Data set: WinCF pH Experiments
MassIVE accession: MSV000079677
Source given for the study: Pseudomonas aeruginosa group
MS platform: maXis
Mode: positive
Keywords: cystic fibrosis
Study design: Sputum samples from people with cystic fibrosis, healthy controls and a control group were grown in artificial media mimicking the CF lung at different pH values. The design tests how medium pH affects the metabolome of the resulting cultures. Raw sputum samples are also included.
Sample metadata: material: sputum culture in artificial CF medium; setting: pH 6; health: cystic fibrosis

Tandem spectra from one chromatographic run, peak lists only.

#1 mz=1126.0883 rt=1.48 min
50-100%: m/z 205.098
15-50%: m/z 188.071 189.074 206.101
4-15%: m/z 146.055 202.079 449.174 482.962 644.058 694.931 720.140 826.414 913.839 922.005 922.066 922.996 923.878 924.010 966.178
0-4%: m/z 159.091

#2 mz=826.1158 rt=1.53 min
50-100%: m/z 622.029
15-50%: m/z 146.058 188.070 205.097 623.033
4-15%: m/z 140.073 173.077 189.077 206.099 206.126 209.116 227.082 447.132 551.189 618.528 621.508 623.264 624.624 625.454 644.002 711.062 755.037

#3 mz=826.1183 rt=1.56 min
50-100%: m/z 188.072 205.097 622.031
15-50%: m/z 189.074 206.100
4-15%: m/z 201.882 331.051 348.090 447.154 456.997 508.093 584.057 621.256 621.865 622.198 623.026 624.024 638.110 644.104 700.144 779.806 824.313

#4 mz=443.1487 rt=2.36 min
50-100%: m/z 233.069
15-50%: m/z 234.069
4-15%: m/z 138.052 139.061 146.100 155.080 164.931 171.075 213.102 219.127 231.941 240.088 269.932 270.926 272.121 290.963 315.732 317.203 336.134 341.153 341.237 353.395

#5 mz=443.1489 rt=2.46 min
50-100%: m/z 233.069
15-50%: m/z 234.071 298.120
4-15%: m/z 71.950 102.053 115.084 116.072 120.079 122.958 125.068 155.038 171.078 177.086 217.081 228.106 230.116 231.118 303.010 327.135 341.237 379.261 409.203

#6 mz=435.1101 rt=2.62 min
50-100%: m/z 136.061
4-15%: m/z 126.058 130.113 137.062 161.101 162.056 171.031 173.089 184.162 189.091 200.039 200.101 204.088 210.024 242.763 293.150 313.062 335.175 356.867 384.166 390.181 395.164

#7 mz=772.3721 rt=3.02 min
50-100%: m/z 358.197 772.373
15-50%: m/z 211.145 286.134 302.112 352.099 359.200 359.240 375.173 415.179 512.249 625.315
4-15%: m/z 285.318 313.152 342.130 387.187 395.057 446.184 597.312 598.349 625.383 754.350

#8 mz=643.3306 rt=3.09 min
50-100%: m/z 229.155
15-50%: m/z 183.151 230.162 286.139 302.099 358.203 415.183
4-15%: m/z 152.112 169.064 227.102 231.161 245.073 284.097 340.191 342.126 352.155 369.165 381.139 388.181 388.215 399.150 643.332

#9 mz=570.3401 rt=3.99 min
50-100%: m/z 184.073
15-50%: m/z 229.154 252.199
4-15%: m/z 104.106 126.036 151.101 166.061 187.147 195.099 224.134 227.087 229.122 269.194 274.882 295.138 298.889 325.204 392.151 419.020 460.413 464.108 497.281

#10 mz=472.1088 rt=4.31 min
50-100%: m/z 247.046
4-15%: m/z 123.082 136.079 167.048 167.120 187.141 203.021 203.115 207.094 226.060 244.174 248.051 249.049 249.847 265.052 273.053 288.037 305.079 342.236 357.983 373.054 401.842

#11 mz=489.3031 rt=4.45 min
50-100%: m/z 233.108 413.270 471.290 489.304
15-50%: m/z 172.093 209.136 230.128 242.072 262.119 270.085 296.735 333.032 341.296 368.152 372.087 381.238 384.902 396.231 408.259 413.316 458.247 470.295

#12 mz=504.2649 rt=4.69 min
50-100%: m/z 504.266
4-15%: m/z 109.098 133.063 134.097 159.116 168.991 251.203 266.085 270.183 319.192 323.114 335.169 362.661 386.147 387.179 411.212 413.311 430.288 440.654 486.261 488.303 489.022

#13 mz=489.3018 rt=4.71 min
50-100%: m/z 489.300
15-50%: m/z 413.261 470.289
4-15%: m/z 118.083 123.115 139.108 163.151 258.150 258.955 265.185 355.951 377.173 405.072 414.272 415.281 418.938 427.324 428.249 431.282 460.155 470.342 471.290

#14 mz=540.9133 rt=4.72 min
50-100%: m/z 352.949 354.944 379.031 381.032
15-50%: m/z 153.000 210.068 353.955 380.038 382.035 538.916 540.913
4-15%: m/z 106.068 200.953 202.951 212.096 242.106 274.029 354.996 355.947 356.940 381.088 459.944

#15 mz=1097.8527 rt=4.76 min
50-100%: m/z 538.913 540.914
15-50%: m/z 541.914 542.909 543.925 560.903 562.885
4-15%: m/z 73.047 157.089 241.182 277.227 295.202 499.957 500.125 539.937 540.975 548.718 563.229 578.907 586.981 634.824 718.843

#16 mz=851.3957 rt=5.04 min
50-100%: m/z 437.192
15-50%: m/z 147.058 438.194 807.993
4-15%: m/z 204.085 235.158 316.714 316.877 385.277 393.080 439.208 441.543 466.045 523.167 549.101 576.019 576.868 602.166 649.335 691.074 752.091 812.411

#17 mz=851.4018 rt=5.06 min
50-100%: m/z 437.194 438.195
15-50%: m/z 185.064 269.139
4-15%: m/z 194.076 278.854 282.144 294.227 351.260 416.221 436.151 436.657 453.248 516.316 525.917 541.123 563.592 596.589 689.210 734.371 744.186 808.024

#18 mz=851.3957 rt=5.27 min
50-100%: m/z 437.194
15-50%: m/z 438.196
4-15%: m/z 104.108 173.075 218.119 229.071 271.227 283.196 342.199 417.154 437.120 437.267 439.198 473.312 660.230 677.006 807.291 808.001
0-4%: m/z 135.086 273.766 410.366 577.513

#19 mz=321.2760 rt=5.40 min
50-100%: m/z 209.153
15-50%: m/z 127.076 139.076 187.152 210.152
4-15%: m/z 124.120 140.078 143.993 150.111 156.970 157.104 171.012 171.080 180.093 218.924 226.081 235.051 249.095 250.101 251.115 261.144 321.273

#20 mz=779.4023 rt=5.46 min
50-100%: m/z 303.230
15-50%: m/z 282.277 304.230 365.285 422.922 437.193 583.460
4-15%: m/z 136.072 147.113 184.075 238.246 331.199 339.758 350.042 355.201 365.156 367.172 396.250 453.179 493.095 499.001 644.022

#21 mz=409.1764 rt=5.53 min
50-100%: m/z 409.175
4-15%: m/z 104.112 119.081 131.087 146.112 151.111 153.124 163.113 166.061 173.080 177.091 185.129 197.167 209.150 240.041 274.988 279.064 287.117 294.107 335.146 394.157 400.194

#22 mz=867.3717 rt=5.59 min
50-100%: m/z 453.169
15-50%: m/z 454.171
4-15%: m/z 129.047 184.092 281.133 320.183 437.198 438.193 451.442 455.099 455.174 456.213 548.895 603.244 844.130
0-4%: m/z 204.093 368.148 416.310 418.405 444.128 490.882 604.348

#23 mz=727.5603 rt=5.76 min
50-100%: m/z 313.357
15-50%: m/z 296.332 314.362 438.194
4-15%: m/z 155.108 155.182 184.077 232.256 232.907 314.075 314.243 315.364 395.903 418.170 419.830 437.191 441.718 467.234 475.282 496.797 623.159 693.291

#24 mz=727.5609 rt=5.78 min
50-100%: m/z 313.358
15-50%: m/z 314.361
4-15%: m/z 184.075 206.003 296.332 315.363 316.198 437.194 708.611
0-4%: m/z 92.060 185.086 312.716 317.213 337.272 361.017 405.184 416.236 431.126 438.202 471.168 522.727 528.866

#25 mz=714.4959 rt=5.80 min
50-100%: m/z 282.279
15-50%: m/z 283.284 437.191
4-15%: m/z 59.966 190.070 211.208 252.264 260.942 264.266 283.216 284.207 284.285 299.337 300.288 301.295 302.311 411.934 415.222 437.281 438.195 439.202 575.510

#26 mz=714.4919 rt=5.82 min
50-100%: m/z 282.279
15-50%: m/z 299.338 300.287 437.194
4-15%: m/z 119.083 126.061 211.225 247.244 252.269 264.268 282.334 283.281 284.281 298.106 301.285 313.366 320.824 438.195 473.170 565.094
0-4%: m/z 123.119 235.994

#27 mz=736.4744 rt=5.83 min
50-100%: m/z 437.194
15-50%: m/z 184.074 438.198 439.206
4-15%: m/z 113.060 124.999 133.085 233.077 249.184 282.124 300.275 310.176 319.227 319.689 321.232 323.217 337.093 400.035 432.249 436.109 539.188 623.025

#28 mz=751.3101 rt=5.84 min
50-100%: m/z 437.192
15-50%: m/z 337.107 337.237 339.372 437.241 438.202
4-15%: m/z 117.094 129.052 184.077 202.076 215.199 252.152 258.881 299.356 335.218 336.220 337.272 339.103 377.285 388.099 439.278 440.174

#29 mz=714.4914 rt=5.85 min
50-100%: m/z 282.279
15-50%: m/z 283.282 300.287 437.192
4-15%: m/z 107.086 149.136 211.210 247.252 251.190 252.264 260.290 265.266 299.167 299.344 301.292 301.872 303.191 339.385 355.201 438.202 455.171 575.505

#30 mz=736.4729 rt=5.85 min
50-100%: m/z 184.075 437.196
15-50%: m/z 127.043 288.169 320.226 321.236 325.297 438.194 439.265
4-15%: m/z 185.077 223.129 229.004 263.053 282.274 319.195 321.119 323.221 415.269 417.057 451.274 524.122 607.171

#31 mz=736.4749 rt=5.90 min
50-100%: m/z 437.193
15-50%: m/z 184.072 438.198
4-15%: m/z 322.268 337.292 439.200
0-4%: m/z 129.103 134.069 171.119 184.100 185.070 202.150 227.003 262.801 272.997 282.295 320.183 321.225 325.168 436.745 437.309 489.857

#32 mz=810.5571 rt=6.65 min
50-100%: m/z 184.074
15-50%: m/z 133.087 177.112 184.109 221.141 255.165 793.523
4-15%: m/z 138.055 152.053 199.188 221.165 291.239 317.267 318.255 342.314 380.730 449.161 516.280 558.259 639.421 667.380 810.563

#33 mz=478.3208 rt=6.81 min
50-100%: m/z 341.305
15-50%: m/z 310.309 478.321
4-15%: m/z 57.073 98.985 109.109 137.136 142.049 155.009 173.020 212.237 284.938 299.191 305.023 306.277 319.234 322.107 340.778 342.247 345.236 423.291 475.347

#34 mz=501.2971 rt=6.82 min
50-100%: m/z 359.204 461.263
15-50%: m/z 133.087 165.089 177.113 247.205 291.230 443.252 485.346
4-15%: m/z 127.153 166.096 207.209 209.120 211.133 271.151 297.180 315.251 335.263 341.304 354.205 360.214 486.349

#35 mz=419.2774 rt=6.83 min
50-100%: m/z 419.275
15-50%: m/z 171.063 331.210
4-15%: m/z 119.086 140.073 165.112 172.947 174.052 184.076 188.072 190.956 197.042 198.966 204.937 258.153 284.187 293.136 298.937 362.265 363.191 363.226 417.308

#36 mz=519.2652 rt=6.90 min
50-100%: m/z 519.263
4-15%: m/z 135.121 184.070 213.019 270.316 323.260 362.343 363.263 371.272 372.187 381.284 517.383
0-4%: m/z 144.001 187.071 216.080 235.206 257.100 308.990 322.117 369.121 371.765 497.094

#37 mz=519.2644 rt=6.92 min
50-100%: m/z 519.266
4-15%: m/z 149.146 270.315 345.234 362.249 517.370
0-4%: m/z 144.001 179.014 195.016 248.144 340.125 350.728 360.345 371.258 372.264 391.376 403.222 417.747 442.249 468.120 473.442 504.827

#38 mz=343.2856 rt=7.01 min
50-100%: m/z 184.073 264.265 341.266
15-50%: m/z 119.087 124.999 141.072 208.206
4-15%: m/z 97.059 114.087 120.087 135.118 146.061 187.024 205.119 215.094 237.226 246.044 256.263 257.214 286.310 294.185 301.145

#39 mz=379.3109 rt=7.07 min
50-100%: m/z 379.309
15-50%: m/z 182.087
4-15%: m/z 112.113 119.926 133.058 133.100 164.923 184.073 193.075 202.984 220.158 243.199 265.285 283.220 289.056 337.235 339.828 353.260 359.210 362.234
0-4%: m/z 180.950 289.165

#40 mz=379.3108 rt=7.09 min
50-100%: m/z 379.311
4-15%: m/z 99.079 104.065 136.929 155.068 163.146 172.070 180.955 182.086 204.881 214.075 238.133 241.099 243.168 264.269 292.297 293.154 307.211 337.195 347.404
0-4%: m/z 121.098 132.079

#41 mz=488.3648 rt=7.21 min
50-100%: m/z 488.365
15-50%: m/z 147.020
4-15%: m/z 44.977 119.088 120.967 133.088 186.074 191.091 191.132 198.996 204.102 215.078 223.126 229.007 233.089 291.188 305.162 380.287 388.252 418.312 428.287 477.912

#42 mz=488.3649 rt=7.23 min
50-100%: m/z 229.006 488.366
15-50%: m/z 97.103 120.090 122.974 149.039 152.036 165.029 184.073 229.998 240.032 262.170 268.080 277.214 294.278 345.162 371.282 435.180 472.305 479.325 485.411 486.357

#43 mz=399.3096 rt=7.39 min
50-100%: m/z 399.310
15-50%: m/z 180.955 264.273 296.294
4-15%: m/z 101.060 131.085 148.981 157.102 185.073 192.956 193.111 198.964 212.872 216.969 219.027 222.044 239.143 270.337 280.134 297.300 313.254 330.159

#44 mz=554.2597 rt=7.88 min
50-100%: m/z 554.260
4-15%: m/z 117.096 119.086 120.091 133.083 136.007 163.148 184.082 193.041 209.107 239.233 275.231 286.130 313.211 355.212 366.898 419.189 420.197 482.476 509.203 546.402 549.468

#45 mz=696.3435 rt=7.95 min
50-100%: m/z 581.242 637.302 638.309 659.287
15-50%: m/z 184.071 525.178 582.244 639.314
4-15%: m/z 141.909 166.096 177.107 195.874 317.202 376.266 387.304 393.080 570.312 577.520 581.319 583.251 583.292 637.402

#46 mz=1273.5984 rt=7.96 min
50-100%: m/z 637.301
15-50%: m/z 581.248 638.307
4-15%: m/z 204.096 325.207 325.239 339.392 416.362 552.426 562.167 633.477 635.199 637.405 639.311 639.374 640.311 641.265 641.764 647.871 725.553 782.626 998.346

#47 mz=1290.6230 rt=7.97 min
50-100%: m/z 637.305
15-50%: m/z 638.303 654.333 659.284
4-15%: m/z 453.306 487.303 535.339 636.532 637.416 639.306 640.309 655.326 655.568 656.322 656.464 668.703 761.703 762.603 783.560 1052.075 1096.505 1236.050

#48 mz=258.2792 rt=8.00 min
50-100%: m/z 175.061
15-50%: m/z 88.102 115.057 147.069 176.074 186.060 207.051 211.101 217.121
4-15%: m/z 67.070 119.061 119.083 130.067 146.059 177.046 188.069 188.831 189.072 202.087 215.114 217.071 256.122

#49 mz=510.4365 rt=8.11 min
50-100%: m/z 133.086 508.545
15-50%: m/z 177.114
4-15%: m/z 97.100 129.126 145.069 151.101 155.008 167.087 173.020 204.096 219.091 226.254 239.169 256.167 264.159 283.184 296.153 301.206 411.375 448.306 508.652

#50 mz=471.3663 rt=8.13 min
50-100%: m/z 471.367
4-15%: m/z 212.985 238.259 255.286 261.022 264.269 266.225 274.882 293.167 323.021 337.173 382.115 429.328 450.881 465.848 468.361 469.357
0-4%: m/z 210.149 324.283 345.332 392.182 414.297

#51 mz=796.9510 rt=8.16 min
50-100%: m/z 184.077 204.088
15-50%: m/z 350.146 366.140 367.137 512.205 536.506 537.508
4-15%: m/z 182.102 186.074 206.093 350.244 362.204 437.305 439.320 515.363 518.495 543.989 554.550 581.422 793.514 794.537

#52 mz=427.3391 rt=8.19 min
50-100%: m/z 427.338
15-50%: m/z 148.112 176.107 271.169
4-15%: m/z 120.080 149.131 158.098 159.993 166.086 167.936 184.073 195.096 204.099 217.087 275.251 295.315 301.213 313.215 317.206 331.217 388.177 401.264

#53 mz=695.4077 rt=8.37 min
50-100%: m/z 186.074 204.088 366.138
15-50%: m/z 138.054 147.065 168.066 184.070 184.853 204.136 264.283 295.104 309.168 335.285 339.048 339.107 423.358 512.200 536.501 536.583 537.518 692.468 693.550

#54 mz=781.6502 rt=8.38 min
50-100%: m/z 423.345
15-50%: m/z 184.074 424.349
4-15%: m/z 381.298
0-4%: m/z 96.954 186.091 204.082 261.897 366.689 416.420 422.224 425.352 427.317 493.176 497.347 597.483

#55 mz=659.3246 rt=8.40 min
50-100%: m/z 659.326
15-50%: m/z 301.143 301.212 381.298
4-15%: m/z 177.091 221.038 257.263 283.264 284.288 302.194 302.228 305.138 315.199 321.255 335.271 337.262 377.262 385.226 493.428 518.441 639.366 643.333

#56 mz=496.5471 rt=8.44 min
50-100%: m/z 496.547
15-50%: m/z 240.270 478.573
4-15%: m/z 130.088 140.069 159.121 167.151 201.128 217.131 239.152 254.284 264.234 265.143 268.301 313.148 341.288 354.295 354.329 438.237 449.291 455.379 494.527

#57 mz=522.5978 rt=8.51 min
50-100%: m/z 522.597
15-50%: m/z 149.129 184.075 240.177 350.382 399.260
4-15%: m/z 79.024 110.106 135.001 140.068 142.080 146.119 155.011 155.029 182.147 265.156 266.063 268.305 287.319 310.169 359.218 431.316

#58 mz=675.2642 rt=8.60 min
50-100%: m/z 675.264
15-50%: m/z 127.146 156.142 168.057 169.198 190.153 251.234 264.271 293.300 325.271 349.322 391.325 393.297 407.144 410.100 509.496 577.521
4-15%: m/z 302.304 305.207 377.270 579.555 664.579

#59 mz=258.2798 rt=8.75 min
50-100%: m/z 175.063
15-50%: m/z 147.069
4-15%: m/z 93.071 120.046 130.069 132.047 143.091 146.057 151.062 151.118 164.117 176.072 186.057 188.073 189.078 190.088 195.841 198.084 200.101 201.080 202.091 225.129

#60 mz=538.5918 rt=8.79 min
50-100%: m/z 538.591
15-50%: m/z 282.314 536.612
4-15%: m/z 177.109 179.096 184.076 223.055 226.251 245.237 257.116 260.158 264.266 274.072 286.304 287.311 292.303 301.082 345.192 397.308 397.366 521.577 534.448

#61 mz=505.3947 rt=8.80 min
50-100%: m/z 155.011 205.205 239.143 256.256 279.123 308.298 316.177 320.276 341.145 347.337 350.262 362.843 367.344 402.312 405.292 445.230 463.350 464.390 471.342 503.325 503.364 505.390

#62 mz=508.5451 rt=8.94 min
50-100%: m/z 508.543
15-50%: m/z 464.368
4-15%: m/z 97.099 144.101 171.117 175.000 195.096 223.052 242.257 252.269 256.310 275.130 283.274 310.355 313.273 339.287 350.270 371.264 411.821 461.406 492.540 506.396

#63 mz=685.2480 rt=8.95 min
50-100%: m/z 685.249
15-50%: m/z 133.086 264.076 278.221 291.166 490.474
4-15%: m/z 119.084 184.079 286.341 302.159 319.231 341.278 349.281 361.312 368.683 387.317 403.258 415.249 478.469 490.263 509.564 646.323
